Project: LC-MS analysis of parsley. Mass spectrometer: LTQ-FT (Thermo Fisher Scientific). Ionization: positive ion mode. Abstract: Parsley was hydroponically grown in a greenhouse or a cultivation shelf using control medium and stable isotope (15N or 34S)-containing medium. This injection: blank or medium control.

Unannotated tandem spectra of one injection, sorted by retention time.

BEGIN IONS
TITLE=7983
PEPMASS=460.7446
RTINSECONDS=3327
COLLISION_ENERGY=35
171.0768 5
287.1895 13
303.8867 17
331.8532 14
339.0559 7
339.9632 6
353.1123 23
364.1338 11
380.3745 6
397.1589 31
398.0659 9
399.3967 7
401.4080 6
413.1323 33
413.9943 12
415.1892 19
416.7604 19
417.9748 15
419.0607 83
419.8741 23
420.5027 7
422.2605 5
423.2614 7
424.9883 4
426.4759 10
432.4352 5
434.9139 24
436.3137 7
438.4931 38
440.2668 6
442.0562 83
442.6802 13
443.3357 100
449.0557 11
449.8044 13
451.4733 12
END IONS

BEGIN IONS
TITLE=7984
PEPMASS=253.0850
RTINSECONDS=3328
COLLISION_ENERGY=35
80.9885 3
104.9941 8
107.0113 3
109.1500 13
128.9868 5
133.0795 10
140.9423 7
151.0302 74
151.9977 6
153.0586 3
155.0613 4
157.0463 8
165.1134 4
168.9973 3
171.0856 6
179.0777 5
181.0516 5
183.0139 5
186.1874 3
191.0908 7
193.1354 9
195.0742 21
198.0393 3
205.2453 2
207.1477 8
209.0295 6
211.1347 18
211.9763 11
214.0569 3
217.2194 8
222.2312 3
225.2652 38
235.2956 100
237.9337 7
238.9652 5
241.0945 5
END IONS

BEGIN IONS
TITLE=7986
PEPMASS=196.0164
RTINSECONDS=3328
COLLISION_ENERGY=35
84.0079 1
88.9040 4
95.1006 2
110.0690 6
110.9092 2
119.0696 1
122.8770 2
124.1034 2
133.0779 6
133.9370 1
135.0433 3
137.9800 100
139.0644 9
149.0870 2
149.9868 3
151.0422 5
151.9491 7
153.1404 2
154.9524 98
159.9763 1
163.1718 3
167.0692 2
168.2160 1
172.8286 5
177.1210 9
178.1700 7
181.1318 4
END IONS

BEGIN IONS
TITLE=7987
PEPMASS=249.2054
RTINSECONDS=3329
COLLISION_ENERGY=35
80.9062 1
101.0267 4
114.8708 25
116.9790 10
135.1236 1
137.0477 1
145.1841 1
164.2083 2
172.9821 100
175.0022 8
185.0963 1
189.0973 3
193.0877 5
203.1240 6
205.0330 1
208.0133 6
208.8760 1
220.8311 2
226.0599 3
227.9286 2
231.1328 10
END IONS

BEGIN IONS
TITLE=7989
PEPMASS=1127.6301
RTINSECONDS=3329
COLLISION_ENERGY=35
1052.4694 43
1109.8165 100
END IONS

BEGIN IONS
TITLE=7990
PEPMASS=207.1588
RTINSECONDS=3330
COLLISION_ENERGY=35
86.9850 1
89.0435 29
100.9430 2
107.0081 1
123.0139 1
133.0535 43
135.1510 2
145.0722 33
147.0301 2
149.0354 2
151.0560 100
161.0912 6
163.1169 3
165.2027 2
165.9279 18
179.1267 3
189.1121 9
190.9444 1
197.1203 2
END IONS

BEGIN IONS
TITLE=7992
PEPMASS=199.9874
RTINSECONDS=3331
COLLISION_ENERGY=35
158.9563 100
182.0650 2
END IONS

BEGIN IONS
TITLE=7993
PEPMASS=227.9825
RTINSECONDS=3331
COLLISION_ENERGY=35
144.1167 1
151.0925 1
167.1378 1
182.0974 2
185.1125 1
186.8572 100
210.0496 7
211.1762 3
END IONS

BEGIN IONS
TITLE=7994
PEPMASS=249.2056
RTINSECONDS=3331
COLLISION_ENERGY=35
98.9710 1
113.1281 1
115.0468 28
117.0836 14
133.0475 3
134.9595 2
137.0057 1
147.0913 1
159.0036 1
161.1326 1
164.0791 1
173.1570 100
174.9508 9
176.2116 2
177.0114 2
189.1032 2
191.1705 2
193.1137 5
203.1419 5
208.0943 6
221.2439 5
231.0855 18
END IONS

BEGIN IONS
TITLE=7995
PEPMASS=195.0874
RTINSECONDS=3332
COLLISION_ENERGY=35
89.0311 8
133.0418 6
135.1144 4
137.0570 5
138.0002 100
149.0123 4
151.0328 9
152.0437 3
153.0161 2
153.9505 10
159.1659 2
163.1859 2
167.1583 4
174.1642 1
176.1182 2
177.0367 22
177.9033 1
END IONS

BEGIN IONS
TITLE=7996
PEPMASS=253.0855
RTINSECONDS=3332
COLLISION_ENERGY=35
80.8994 8
94.9921 8
98.9590 9
110.8737 6
113.8984 4
119.1166 3
131.0794 9
133.1039 8
137.0800 5
141.0851 4
151.0650 68
152.0741 6
155.1155 4
167.1597 14
169.0269 6
170.9114 5
175.0887 26
177.0997 22
178.9859 13
183.1123 4
185.2184 12
192.8263 7
195.1677 25
197.1999 16
205.0991 5
207.1332 23
208.1885 9
210.2136 9
211.2667 22
212.0763 17
224.1524 17
225.2109 29
226.2537 4
235.1537 100
236.9707 13
238.1962 8
END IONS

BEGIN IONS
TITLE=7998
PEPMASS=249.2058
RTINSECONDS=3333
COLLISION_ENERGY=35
101.1251 4
113.0910 2
114.8686 30
117.0130 16
132.9793 3
134.9984 1
136.9411 1
146.9457 1
149.0203 1
159.0020 2
164.0016 2
165.1651 2
170.8985 1
173.0901 100
175.0281 11
191.0188 5
193.0644 4
203.2006 2
204.8992 1
206.1805 1
208.0352 9
208.9449 3
221.1014 5
225.0843 1
231.2021 11
234.0949 3
END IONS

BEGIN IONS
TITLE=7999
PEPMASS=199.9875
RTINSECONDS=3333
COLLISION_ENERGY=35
96.0209 1
97.0987 1
98.0617 1
158.8625 100
182.1644 3
END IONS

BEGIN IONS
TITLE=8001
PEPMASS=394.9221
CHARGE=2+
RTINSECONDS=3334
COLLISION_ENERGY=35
133.1268 3
147.0325 3
173.2549 3
187.2099 3
205.2817 3
209.3461 4
247.2150 3
249.3285 4
264.5211 2
265.1960 3
289.2944 3
301.5031 7
312.8962 4
316.4963 5
321.3080 3
323.5819 2
329.3371 6
331.1959 3
334.3203 4
335.4305 7
336.4058 4
337.4348 5
338.6444 4
339.4315 6
341.8608 6
349.1984 4
350.4283 9
353.6105 8
359.2420 10
366.3585 2
377.1450 100
377.8668 2
381.5893 7
386.2730 3
517.5751 3
533.4467 3
END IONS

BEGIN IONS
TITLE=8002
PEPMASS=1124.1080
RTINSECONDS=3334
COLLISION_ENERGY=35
766.9216 10
778.8453 7
790.7709 17
880.3145 100
890.3094 47
937.7173 20
992.5040 40
1025.6437 20
1053.7227 47
1065.5013 26
1079.4794 17
1089.5994 33
1105.8276 60
END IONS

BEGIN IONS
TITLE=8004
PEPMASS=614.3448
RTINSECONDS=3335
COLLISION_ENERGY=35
247.8988 16
269.0800 6
289.9273 3
438.0991 4
452.1111 6
464.9872 3
478.4805 9
481.1498 5
484.3589 7
508.4852 11
521.3624 11
524.6568 4
525.4622 8
540.5081 23
550.4985 7
553.0181 10
559.2343 7
568.2999 11
569.6182 5
573.3950 19
578.1873 21
581.6453 11
582.9630 11
583.7379 3
591.4890 14
595.2075 27
596.2662 100
597.1810 41
603.3052 12
607.5779 10
END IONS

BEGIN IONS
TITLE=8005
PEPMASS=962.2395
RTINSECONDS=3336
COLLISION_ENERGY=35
697.7105 15
857.6603 34
907.7156 19
926.4910 56
935.3182 84
941.5457 43
943.4007 100
944.3057 52
END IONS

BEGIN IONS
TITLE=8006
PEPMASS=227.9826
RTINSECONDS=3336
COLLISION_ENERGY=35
71.0478 1
83.0877 2
94.8748 1
108.9000 1
169.1149 1
186.9251 100
204.7598 1
210.0830 8
211.2092 1
END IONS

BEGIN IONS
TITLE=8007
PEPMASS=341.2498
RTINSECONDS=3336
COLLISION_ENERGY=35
107.1148 1
110.9676 2
121.0287 4
131.1171 1
133.0008 2
135.0231 3
149.1190 4
160.9276 2
163.1020 3
169.0713 2
170.9560 2
172.9868 2
177.1813 2
189.0783 1
223.1975 1
249.2904 1
253.0929 1
269.1940 2
283.3377 3
295.2562 2
296.1274 2
298.7483 1
300.0310 4
305.2021 2
309.3155 2
313.3533 1
322.7091 19
323.3961 100
324.1610 1
325.0976 4
333.1506 2
END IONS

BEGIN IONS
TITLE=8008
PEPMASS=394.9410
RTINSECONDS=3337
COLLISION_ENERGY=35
131.0031 9
134.0809 5
149.1463 4
158.1344 3
159.1042 5
185.0450 4
194.9017 8
209.0249 5
227.1408 5
232.0513 5
240.1825 2
254.2235 6
255.2121 9
282.1026 3
293.2227 10
299.1646 3
322.9774 8
329.1031 4
335.2527 8
337.0968 10
338.9683 4
352.1125 10
352.7262 7
354.1451 11
357.8880 10
360.2704 16
364.6849 8
366.3981 7
368.1793 3
374.1516 3
376.3365 33
377.2868 100
379.1395 9
380.1747 7
382.8829 9
389.4753 3
END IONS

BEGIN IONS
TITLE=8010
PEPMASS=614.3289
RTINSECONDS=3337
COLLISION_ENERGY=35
356.0809 12
359.3178 11
387.3923 21
394.1164 100
397.3616 13
418.1120 8
437.7264 14
461.6816 9
463.4644 13
509.3470 18
511.4551 24
518.7748 7
520.3190 5
539.6967 10
543.9960 8
550.2474 10
555.2444 17
556.6119 12
559.2087 10
563.1133 7
567.8845 18
570.6716 15
572.6249 4
595.5637 34
596.6016 85
597.3301 8
END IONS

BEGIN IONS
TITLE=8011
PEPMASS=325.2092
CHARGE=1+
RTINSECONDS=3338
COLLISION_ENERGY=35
212.1208 5
213.1541 2
268.1624 75
269.1773 100
279.1638 2
283.8204 2
289.1775 2
297.2215 1
307.1678 11
END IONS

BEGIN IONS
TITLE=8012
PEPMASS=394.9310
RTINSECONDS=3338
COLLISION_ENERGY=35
130.9784 3
141.1076 2
183.2083 6
197.1139 3
211.0769 3
227.2508 6
240.3053 2
242.2906 2
250.7725 5
252.3163 3
258.8976 3
276.2296 4
277.9440 5
279.1390 2
284.2151 4
287.1633 4
293.3038 3
295.2994 4
304.2729 3
310.9606 4
313.3143 6
317.2519 5
332.8887 7
335.2589 8
339.2524 4
349.1638 11
349.9639 2
351.8901 5
353.7015 7
358.1914 4
364.0321 4
366.9422 6
371.3461 3
373.9547 4
376.7366 100
386.1394 15
END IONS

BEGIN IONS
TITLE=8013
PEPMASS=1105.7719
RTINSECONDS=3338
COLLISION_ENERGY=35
853.0199 16
898.2096 33
1048.5004 52
1050.8774 39
1060.7742 100
1069.9185 38
1087.5369 66
END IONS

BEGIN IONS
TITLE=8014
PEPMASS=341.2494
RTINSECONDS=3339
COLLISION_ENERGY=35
109.0007 3
123.0577 1
135.0589 1
143.1433 2
149.0243 2
172.9480 1
174.9648 2
185.1647 2
199.0509 2
215.0209 1
231.1937 1
246.0486 1
253.2584 2
278.7346 1
283.2806 3
295.1895 2
305.3706 2
312.3286 13
313.2073 2
314.0101 2
323.2657 100
324.3230 1
332.2871 1
339.2672 1
END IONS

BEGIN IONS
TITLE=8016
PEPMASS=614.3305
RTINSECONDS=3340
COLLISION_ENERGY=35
217.2779 10
265.1000 26
270.9286 16
291.1381 12
314.2686 13
358.2496 4
363.2501 6
382.0848 16
386.3676 4
437.8416 35
470.3643 9
487.9014 13
504.2108 37
511.0142 7
520.9861 19
525.8597 27
532.9771 7
550.7512 7
551.5792 46
555.5679 14
567.4897 68
568.3454 14
569.0790 22
570.8690 17
572.8257 8
575.9012 17
578.8954 5
586.5799 14
588.9954 24
593.8651 59
595.3542 58
596.3664 100
597.4030 76
598.1885 4
601.6012 23
604.6627 10
END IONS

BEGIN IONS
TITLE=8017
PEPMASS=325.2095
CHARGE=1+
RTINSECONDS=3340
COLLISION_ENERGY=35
212.0352 4
213.1964 2
247.2628 2
268.1247 92
269.1773 100
279.2149 1
283.9520 1
307.1426 9
END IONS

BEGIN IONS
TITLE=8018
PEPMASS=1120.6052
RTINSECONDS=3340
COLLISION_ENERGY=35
453.9306 17
654.9927 44
678.1035 40
850.9275 38
975.4926 29
990.2184 100
1074.1595 52
1084.5798 36
END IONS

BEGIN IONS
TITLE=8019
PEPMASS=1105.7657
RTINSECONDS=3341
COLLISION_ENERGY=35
363.0568 11
897.8750 62
1014.8817 95
1063.3456 38
1069.8550 16
1076.3677 95
1077.5261 26
1101.3375 100
END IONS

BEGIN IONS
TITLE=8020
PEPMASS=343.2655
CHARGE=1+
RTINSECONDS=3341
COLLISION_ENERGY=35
109.0187 2
219.2649 2
245.0218 1
269.2732 1
302.3316 4
307.2070 5
319.8727 1
325.3312 100
326.3093 2
END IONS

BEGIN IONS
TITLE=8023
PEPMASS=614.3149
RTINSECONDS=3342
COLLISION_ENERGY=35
205.1108 3
265.1989 5
267.1486 3
287.0495 9
298.9374 6
312.8666 10
322.8885 2
444.2840 11
455.4079 13
467.4128 5
469.1471 11
496.1842 7
543.3555 3
554.9122 10
555.6400 8
567.6633 100
568.8555 12
578.0029 6
582.8694 29
584.7557 12
585.8421 5
596.2088 87
597.1247 19
600.3510 25
605.9819 2
END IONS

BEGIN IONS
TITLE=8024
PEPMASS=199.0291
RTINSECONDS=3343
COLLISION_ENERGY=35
66.9790 5
68.9630 13
71.0808 3
72.0488 6
79.0504 6
81.0929 16
83.0327 19
83.9968 3
85.0333 4
86.0254 5
92.9651 12
94.9951 16
97.0900 29
98.1157 3
100.0689 10
101.0559 1
107.0444 10
109.1307 5
110.9347 14
112.0362 2
114.0714 7
121.0455 14
122.0694 2
123.1562 2
125.0837 7
128.0680 7
135.0837 4
138.1323 2
139.0869 4
142.1841 2
156.1437 2
157.8931 100
163.1756 4
171.1155 2
180.1629 4
181.0206 7
END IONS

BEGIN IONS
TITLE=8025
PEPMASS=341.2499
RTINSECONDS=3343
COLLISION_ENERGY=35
121.1047 2
134.9444 2
149.0909 1
161.0118 2
169.0220 2
173.0808 1
177.1221 4
183.1899 2
187.1433 2
197.0957 3
203.1124 2
241.1027 2
243.0402 1
245.2054 2
247.2568 6
255.0823 2
265.2957 1
270.3235 1
281.2834 2
299.2139 2
300.0097 5
303.3733 2
318.2769 2
323.3238 100
325.0451 1
329.0904 2
END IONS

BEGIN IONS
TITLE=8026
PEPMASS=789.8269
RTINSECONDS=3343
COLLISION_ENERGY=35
499.5184 11
535.6149 30
676.1447 16
687.0327 32
717.8180 20
743.2826 25
748.6559 21
749.4640 26
772.3369 9
774.5294 100
781.4969 60
789.8243 60
END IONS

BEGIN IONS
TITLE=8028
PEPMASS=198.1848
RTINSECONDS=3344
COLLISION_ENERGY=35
67.0469 11
68.9506 60
71.0908 12
72.0459 17
78.9090 29
81.0795 46
82.9911 89
84.0995 4
86.0960 22
93.0058 41
95.0411 44
96.0947 11
96.9530 100
97.8730 4
100.1267 35
104.8810 5
107.0210 60
109.0476 16
110.1342 7
111.1099 28
114.0414 36
121.0771 42
122.9552 5
123.9418 9
125.0833 18
128.1518 28
135.1160 10
139.1195 15
155.0528 4
156.9340 37
163.2145 15
170.1680 3
174.9097 3
177.1214 3
180.0274 37
181.1424 11
END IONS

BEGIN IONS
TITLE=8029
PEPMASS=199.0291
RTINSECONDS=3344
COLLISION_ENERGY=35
66.9954 4
69.0063 15
71.0592 4
72.0454 5
79.0162 8
80.9899 14
82.9134 29
83.9940 4
85.0171 2
85.9661 7
90.9549 1
92.9670 12
95.0042 12
96.9574 25
98.0519 2
100.0423 9
107.0817 17
108.0554 2
109.0094 2
111.0688 14
112.1227 1
114.0864 7
121.0263 16
122.0581 3
123.1572 2
125.1625 6
128.0350 8
134.9510 3
139.1335 3
142.0698 1
156.1068 3
158.0061 100
163.1596 4
171.0637 2
180.1635 3
181.0894 7
END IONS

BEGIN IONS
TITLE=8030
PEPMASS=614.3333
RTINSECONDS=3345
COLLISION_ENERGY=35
205.8294 5
242.1827 7
330.7480 4
349.0745 4
358.3041 5
375.2784 15
382.1707 7
394.1677 15
407.7689 6
419.0150 5
452.8679 15
459.4241 12
488.1486 11
501.0184 4
507.2542 4
509.4902 3
513.6652 6
517.0627 10
517.9404 8
521.2418 14
535.8279 7
539.9470 17
541.3850 9
543.0552 3
554.9547 24
559.8922 29
570.5652 9
572.8476 60
575.9077 17
578.0605 12
583.9351 16
586.2542 12
590.3690 6
594.7663 21
595.9326 100
596.7224 51
END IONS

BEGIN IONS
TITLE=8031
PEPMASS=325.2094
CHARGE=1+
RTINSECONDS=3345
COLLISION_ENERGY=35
212.2162 3
213.1713 2
268.1844 67
269.1853 100
279.0272 1
283.9562 1
307.2195 8
END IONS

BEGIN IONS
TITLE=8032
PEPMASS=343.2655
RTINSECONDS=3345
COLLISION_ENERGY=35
120.9092 1
122.8358 1
160.9561 2
247.2650 2
283.0359 1
296.8768 2
301.9052 3
307.2465 5
320.2417 1
322.1604 1
325.3315 100
326.2517 2
331.8686 2
END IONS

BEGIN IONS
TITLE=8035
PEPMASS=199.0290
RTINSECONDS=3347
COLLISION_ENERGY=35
67.0936 6
69.0032 12
71.0964 1
72.0895 5
81.0023 11
83.0663 20
85.0071 2
86.0716 5
93.0842 10
94.9607 11
97.0843 19
98.0975 3
100.1017 6
106.9922 16
108.0564 1
108.9798 3
114.1209 7
121.0676 12
122.0272 1
123.0361 2
124.0525 2
125.0091 3
128.0869 8
135.1400 3
137.0069 2
138.0467 2
139.0910 2
142.0825 2
143.1263 1
156.1757 3
157.8588 100
163.0913 4
170.9017 4
180.0825 4
181.1569 7
184.2361 2
END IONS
